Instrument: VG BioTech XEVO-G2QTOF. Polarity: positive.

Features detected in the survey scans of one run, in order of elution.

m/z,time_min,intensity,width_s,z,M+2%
195.995,8.50,2.0e2,2,-,-
163.037,8.50,1.8e2,6,-,-
153.127,8.50,1.6e2,3,-,-
158.959,8.51,2.9e2,6,-,-
281.248,8.51,2.8e2,5,-,-
186.983,8.51,2.5e2,2,-,-
223.991,8.51,1.6e2,2,-,-
141.959,8.51,1.2e2,5,-,-
213.147,8.51,1.7e2,5,-,-
181.121,8.51,1.7e2,4,-,-
154.990,8.51,1.6e2,5,-,-
147.932,8.51,1.9e2,2,-,-
165.983,8.52,1.9e2,3,-,-
188.958,8.52,1.6e2,4,-,-
564.409,8.52,1.3e2,5,-,-
91.507,8.52,1.4e2,3,-,-
518.326,8.53,3.3e2,1,-,-
158.967,8.53,2.1e2,3,-,-
142.122,8.53,1.8e2,2,-,-
181.127,8.53,1.6e2,3,-,-
130.964,8.53,1.5e2,4,-,-
213.152,8.53,1.1e2,3,-,-
160.096,8.53,1.3e2,3,-,-
297.244,8.56,2.4e2,7,-,-
186.979,8.56,1.8e2,3,-,-
449.109,8.56,1.1e2,4,-,-
109.522,8.56,1.0e2,6,-,-
163.040,8.57,1.5e2,1,-,-
131.531,8.57,1.4e2,4,-,-
110.523,8.57,1.3e2,2,-,-
564.387,8.57,1.1e2,4,-,-
335.197,8.57,1.3e2,4,-,-
154.993,8.57,1.2e2,4,-,-
141.984,8.58,1.6e2,4,-,-
182.966,8.58,1.1e2,2,-,-
227.202,8.59,2.0e2,1,-,-
195.993,8.59,1.5e2,3,-,-
149.930,8.59,1.3e2,3,-,-
279.230,8.59,3.1e2,2,-,-
190.957,8.59,1.2e2,2,-,-
297.253,8.59,1.1e2,3,-,-
163.038,8.59,1.6e2,1,-,-
176.090,8.59,1.5e2,1,-,-
148.058,8.60,1.1e2,3,-,-
112.518,8.60,1.9e2,1,-,-
223.986,8.60,1.8e2,3,-,-
156.991,8.61,1.7e2,4,-,-
182.961,8.61,1.4e2,2,-,-
112.520,8.61,2.0e2,1,-,-
163.040,8.61,1.8e2,2,-,-
153.128,8.62,1.1e2,2,-,-
512.297,8.62,1.8e2,4,-,-
505.200,8.63,1.9e2,3,-,-
467.241,8.63,3.7e2,3,1,-
513.310,8.64,1.8e2,2,-,-
130.055,8.64,1.1e2,2,-,-
147.935,8.64,1.1e2,4,-,-
188.958,8.64,2.4e2,3,-,-
190.957,8.64,1.7e2,3,-,-
297.241,8.64,1.6e2,3,-,-
281.243,8.64,1.5e2,1,-,-
223.993,8.65,1.1e2,2,-,-
186.983,8.65,2.4e2,3,-,-
199.170,8.65,1.2e2,2,-,-
421.233,8.65,1.9e2,2,-,-
476.277,8.66,1.5e2,1,-,-
165.982,8.66,1.4e2,1,-,-
130.049,8.66,2.2e2,1,-,-
281.254,8.66,1.5e2,3,-,-
297.251,8.66,1.3e2,2,-,-
131.535,8.66,1.3e2,3,-,-
89.503,8.66,1.2e2,3,-,-
195.996,8.66,1.2e2,2,-,-
158.963,8.67,2.9e2,2,-,-
251.199,8.67,1.5e2,1,-,-
141.985,8.68,1.7e2,6,-,-
169.977,8.68,1.3e2,2,-,-
156.996,8.68,1.1e2,2,-,-
163.040,8.68,1.8e2,2,-,-
110.521,8.68,1.3e2,2,-,-
131.531,8.68,1.3e2,1,-,-
188.960,8.69,2.0e2,2,-,-
153.129,8.69,1.2e2,2,-,-
147.931,8.69,1.1e2,3,-,-
89.505,8.70,2.0e2,6,-,-
227.204,8.70,1.6e2,4,-,-
90.508,8.70,3.0e2,2,-,-
186.958,8.70,1.4e2,4,-,-
160.982,8.70,1.1e2,3,-,-
186.980,8.70,2.7e2,5,-,-
188.955,8.73,2.5e2,3,-,-
94.045,8.73,1.2e2,5,-,-
98.512,8.73,1.1e2,2,-,-
297.244,8.73,2.7e2,4,-,-
223.990,8.73,1.7e2,2,-,-
335.191,8.73,1.1e2,3,-,-
140.997,8.74,1.3e2,4,-,-
213.181,8.74,1.3e2,3,-,-
279.227,8.74,1.9e2,2,-,-
130.051,8.74,1.5e2,4,-,-
147.935,8.74,1.4e2,2,-,-
158.960,8.75,2.9e2,6,-,-
154.988,8.75,2.1e2,2,-,-
91.507,8.75,1.1e2,3,-,-
437.270,8.75,2.8e2,3,-,-
112.520,8.75,1.9e2,3,-,-
113.019,8.75,1.6e2,5,-,-
182.960,8.75,1.8e2,3,-,-
158.962,8.76,1.8e2,2,-,-
190.953,8.76,1.6e2,1,-,-
156.987,8.76,1.5e2,2,-,-
141.958,8.76,1.2e2,4,-,-
110.519,8.76,1.2e2,1,-,-
227.206,8.76,1.4e2,1,-,-
132.531,8.76,1.3e2,1,-,-
455.278,8.77,1.2e2,3,-,-
281.243,8.77,1.5e2,2,-,-
437.257,8.77,1.5e2,2,-,-
279.237,8.78,1.9e2,2,-,-
131.532,8.78,1.5e2,3,-,-
113.015,8.78,2.6e2,3,-,-
195.989,8.78,2.0e2,3,-,-
131.536,8.78,1.2e2,2,-,-
112.518,8.79,1.9e2,2,-,-
147.931,8.79,1.5e2,5,-,-
168.001,8.79,1.2e2,2,-,-
195.996,8.79,1.6e2,2,-,-
140.992,8.80,1.3e2,3,-,-
158.964,8.80,1.7e2,2,-,-
182.980,8.81,1.9e2,4,-,-
251.138,8.81,1.3e2,3,-,-
141.001,8.81,1.1e2,2,-,-
182.985,8.82,2.7e2,4,-,-
171.149,8.82,1.1e2,4,-,-
139.989,8.82,2.7e2,2,-,-
114.016,8.82,1.2e2,2,-,-
113.017,8.83,2.7e2,2,-,-
154.989,8.83,1.8e2,3,-,-
130.053,8.83,1.5e2,2,-,-
188.957,8.83,1.4e2,4,-,-
156.992,8.84,1.8e2,2,-,-
163.041,8.84,1.7e2,3,-,-
148.059,8.84,1.3e2,6,-,-
94.042,8.84,1.1e2,1,-,-
281.247,8.84,1.7e2,6,-,-
141.980,8.84,1.2e2,2,-,-
165.981,8.84,1.1e2,3,-,-
190.954,8.85,1.2e2,3,-,-
284.910,8.85,1.2e2,3,-,-
141.960,8.85,1.1e2,1,-,-
223.994,8.85,1.4e2,3,-,-
188.954,8.85,1.3e2,5,-,-
227.199,8.86,1.7e2,3,-,-
102.036,8.86,1.3e2,2,-,-
126.972,8.86,1.2e2,1,-,-
109.520,8.86,1.2e2,1,-,-
282.914,8.86,1.4e2,5,-,-
130.048,8.87,1.3e2,4,-,-
158.961,8.87,2.3e2,3,-,-
140.999,8.87,1.1e2,3,-,-
85.076,8.87,1.1e2,4,-,-
279.230,8.88,2.8e2,5,-,-
153.134,8.88,1.1e2,3,-,-
91.504,8.88,2.2e2,5,-,-
223.987,8.88,1.6e2,3,-,-
182.983,8.91,2.1e2,4,-,-
165.984,8.91,1.8e2,6,-,-
163.037,8.91,2.1e2,3,-,-
182.963,8.91,1.8e2,3,-,-
195.992,8.91,1.1e2,1,-,-
130.053,8.92,1.8e2,3,-,-
199.170,8.92,1.4e2,2,-,-
167.999,8.92,1.2e2,4,-,-
297.242,8.92,2.8e2,3,-,-
90.503,8.92,1.9e2,1,-,-
225.183,8.92,1.3e2,1,-,-
190.956,8.93,1.6e2,1,-,-
171.149,8.93,1.1e2,2,-,-
282.911,8.93,1.1e2,2,-,-
295.224,8.93,1.3e2,1,-,-
188.958,8.93,1.0e2,2,-,-
223.990,8.94,2.4e2,3,-,-
186.954,8.94,1.7e2,1,-,-
195.998,8.94,1.5e2,1,-,-
190.959,8.94,1.4e2,1,-,-
99.512,8.94,1.3e2,2,-,-
335.190,8.94,1.2e2,2,-,-
142.122,8.95,1.6e2,3,-,-
143.958,8.95,1.1e2,2,-,-
131.534,8.95,2.2e2,6,-,-
279.232,8.95,2.2e2,3,-,-
94.044,8.96,1.5e2,2,-,-
167.998,8.96,1.2e2,1,-,-
110.521,8.96,2.3e2,3,-,-
154.990,8.97,1.8e2,3,-,-
149.931,8.97,1.1e2,4,-,-
141.985,8.97,2.9e2,3,-,-
158.985,8.97,1.1e2,2,-,-
182.985,8.98,3.2e2,15,-,-
297.246,8.98,1.7e2,2,-,-
188.956,8.98,1.7e2,2,-,-
277.217,8.99,1.1e2,2,-,-
281.249,8.99,2.5e2,2,-,-
109.521,8.99,1.3e2,2,-,-
223.986,9.00,2.0e2,3,-,-
195.991,9.00,1.5e2,2,-,-
176.094,9.00,1.3e2,2,-,-
148.061,9.00,1.4e2,2,-,-
223.994,9.00,1.2e2,2,-,-
158.962,9.00,2.4e2,7,-,-
90.503,9.01,2.9e2,2,-,-
141.959,9.01,1.3e2,6,-,-
130.049,9.01,1.9e2,6,-,-
342.300,9.01,1.5e2,2,-,-
102.032,9.02,2.0e2,1,-,-
168.001,9.02,1.3e2,2,-,-
188.960,9.02,1.2e2,4,-,-
140.994,9.03,1.4e2,1,-,-
163.039,9.03,1.2e2,1,-,-
279.232,9.03,3.0e2,2,-,-
142.124,9.03,1.5e2,2,-,-
102.035,9.03,1.2e2,7,-,-
182.966,9.04,1.4e2,1,-,-
385.337,9.04,1.8e2,3,-,-
153.129,9.04,1.6e2,3,-,-
195.995,9.04,1.7e2,3,-,-
213.188,9.04,1.2e2,3,-,-
165.979,9.05,1.5e2,4,-,-
281.251,9.05,2.0e2,3,-,-
110.521,9.08,1.9e2,2,-,-
131.534,9.08,1.5e2,3,-,-
89.510,9.08,1.5e2,4,-,-
151.036,9.08,1.3e2,3,-,-
284.327,9.08,2.1e2,6,-,-
165.983,9.09,1.9e2,3,-,-
284.333,9.09,1.5e2,5,-,-
130.966,9.09,1.3e2,1,-,-
174.957,9.09,1.1e2,1,-,-
186.980,9.09,2.2e2,5,-,-
149.930,9.09,2.0e2,6,-,-
435.249,9.09,1.9e2,1,-,-
91.501,9.09,1.1e2,1,-,-
297.245,9.10,1.9e2,1,-,-
521.338,9.10,2.6e2,1,-,-
140.993,9.10,1.9e2,3,-,-
163.040,9.10,1.8e2,4,-,-
281.247,9.11,2.2e2,3,-,-
521.361,9.11,1.5e2,2,-,-
98.512,9.11,1.1e2,2,-,-
435.260,9.11,1.2e2,2,-,-
147.931,9.12,1.4e2,3,-,-
284.914,9.12,1.3e2,2,-,-
141.986,9.12,1.3e2,3,-,-
182.957,9.12,1.3e2,6,-,-
297.238,9.12,1.7e2,2,-,-
188.960,9.12,1.4e2,4,-,-
131.533,9.12,2.6e2,3,-,-
186.958,9.12,1.4e2,2,-,-
342.300,9.12,1.4e2,2,-,-
112.518,9.13,2.7e2,10,-,-
227.201,9.13,1.1e2,3,-,-
139.990,9.13,2.7e2,2,-,-
113.962,9.13,1.3e2,2,-,-
182.988,9.14,1.8e2,1,-,-
91.498,9.14,1.1e2,2,-,-
521.341,9.15,3.2e2,1,-,-
297.244,9.15,1.7e2,3,-,-
154.991,9.15,1.4e2,2,-,-
130.967,9.15,1.4e2,1,-,-
141.957,9.15,2.2e2,2,-,-
109.522,9.15,1.5e2,1,-,-
188.956,9.15,1.2e2,6,-,-
255.228,9.16,1.8e2,2,-,-
190.957,9.16,1.6e2,2,-,-
241.886,9.16,1.3e2,2,-,-
180.003,9.16,1.2e2,1,-,-
156.992,9.16,1.2e2,3,-,-
297.238,9.17,1.4e2,2,-,-
282.905,9.17,1.3e2,2,-,-
147.928,9.17,1.2e2,4,-,-
186.982,9.17,3.4e2,4,1,-
110.522,9.17,2.3e2,1,-,-
223.989,9.17,2.3e2,5,-,-
279.221,9.18,1.1e2,2,-,-
182.987,9.18,2.8e2,2,-,-
182.961,9.18,1.6e2,1,-,-
195.992,9.19,1.8e2,3,-,-
154.989,9.19,1.8e2,5,-,-
154.995,9.19,1.5e2,3,-,-
163.040,9.20,1.8e2,3,-,-
130.049,9.20,1.6e2,3,-,-
160.099,9.20,1.3e2,3,-,-
158.987,9.20,1.2e2,3,-,-
109.020,9.20,1.1e2,5,-,-
89.506,9.20,2.8e2,4,-,-
353.270,9.20,2.8e2,5,-,-
182.964,9.20,1.9e2,1,-,-
261.224,9.20,1.2e2,2,-,-
178.990,9.20,1.2e2,4,-,-
255.232,9.21,2.5e2,2,-,-
223.994,9.21,2.2e2,1,-,-
114.016,9.21,1.5e2,2,-,-
165.985,9.21,1.4e2,3,-,-
163.036,9.21,1.9e2,4,-,-
158.963,9.22,2.4e2,3,-,-
148.059,9.25,1.8e2,7,-,-
98.512,9.25,1.4e2,3,-,-
176.089,9.25,1.1e2,3,-,-
140.994,9.26,2.4e2,5,-,-
195.992,9.26,2.0e2,4,-,-
112.515,9.26,1.6e2,4,-,-
147.933,9.26,1.4e2,5,-,-
143.957,9.26,1.1e2,3,-,-
165.978,9.26,1.1e2,3,-,-
182.983,9.27,2.9e2,2,-,-
156.989,9.27,1.7e2,2,-,-
109.022,9.27,1.3e2,3,-,-
94.043,9.27,1.2e2,1,-,-
90.507,9.27,3.9e2,5,-,-
188.959,9.27,1.4e2,4,-,-
479.296,9.27,1.1e2,3,-,-
91.502,9.28,3.4e2,2,-,-
165.983,9.28,2.3e2,1,-,-
89.507,9.28,2.3e2,2,-,-
141.979,9.28,1.3e2,1,-,-
279.225,9.29,1.7e2,3,-,-
90.499,9.29,1.3e2,2,-,-
241.214,9.29,1.6e2,2,-,-
163.040,9.29,1.7e2,2,-,-
521.348,9.30,2.2e2,2,-,-
241.883,9.30,1.5e2,6,-,-
648.218,9.30,1.1e2,2,-,-
154.992,9.30,1.9e2,2,-,-
182.959,9.30,1.6e2,3,-,-
141.959,9.31,2.2e2,4,-,-
149.929,9.31,1.8e2,5,-,-
293.208,9.31,1.4e2,2,-,-
176.953,9.31,1.2e2,3,-,-
109.522,9.31,1.1e2,2,-,-
141.984,9.32,2.0e2,2,-,-
148.056,9.32,1.8e2,1,-,-
91.505,9.32,1.6e2,4,-,-
297.239,9.32,1.3e2,5,-,-
282.909,9.32,1.2e2,2,-,-
478.300,9.32,1.2e2,2,-,-
182.982,9.33,3.5e2,4,-,-
154.988,9.33,3.0e2,4,-,-
186.954,9.33,1.8e2,1,-,-
140.997,9.33,1.3e2,3,-,-
163.039,9.33,1.2e2,5,-,-
131.532,9.33,2.4e2,2,-,-
241.881,9.33,1.1e2,4,-,-
326.379,9.34,1.5e2,1,-,-
188.955,9.34,1.5e2,3,-,-
297.245,9.34,1.2e2,2,-,-
113.016,9.34,2.4e2,1,-,-
91.508,9.35,1.5e2,2,-,-
130.050,9.35,1.2e2,1,-,-
281.247,9.35,2.4e2,2,-,-
255.232,9.35,2.0e2,4,-,-
282.909,9.35,1.5e2,2,-,-
284.910,9.35,1.5e2,3,-,-
190.958,9.35,1.2e2,2,-,-
148.060,9.35,1.1e2,2,-,-
113.964,9.36,1.3e2,2,-,-
132.531,9.36,1.1e2,1,-,-
163.034,9.36,1.0e2,3,-,-
141.959,9.36,2.7e2,3,-,-
186.982,9.36,2.9e2,5,-,-
153.128,9.36,1.5e2,2,-,-
182.992,9.36,1.1e2,2,-,-
142.123,9.37,1.7e2,6,-,-
520.352,9.38,1.5e2,2,-,-
176.091,9.38,1.2e2,5,-,-
149.933,9.38,1.1e2,3,-,-
112.518,9.38,3.0e2,8,-,-
223.991,9.38,2.4e2,3,-,-
158.960,9.38,2.3e2,11,-,-
91.503,9.38,2.1e2,1,-,-
147.932,9.38,1.5e2,3,-,-
109.524,9.39,1.6e2,1,-,-
178.989,9.40,1.3e2,3,-,-
131.531,9.40,1.2e2,3,-,-
113.017,9.42,3.1e2,4,-,-
255.229,9.42,2.8e2,4,-,-
282.907,9.42,2.5e2,4,-,-
195.989,9.42,1.9e2,4,-,-
182.960,9.42,1.3e2,5,-,-
284.906,9.42,1.1e2,5,-,-
109.024,9.42,1.1e2,3,-,-
102.031,9.42,1.1e2,3,-,-
182.981,9.43,3.1e2,4,-,-
165.983,9.43,1.8e2,2,-,-
188.959,9.43,1.3e2,4,-,-
297.242,9.43,1.2e2,3,-,-
98.511,9.43,1.2e2,4,-,-
91.506,9.43,1.4e2,4,-,-
156.988,9.44,1.8e2,5,-,-
149.986,9.44,1.4e2,2,-,-
109.520,9.44,1.4e2,3,-,-
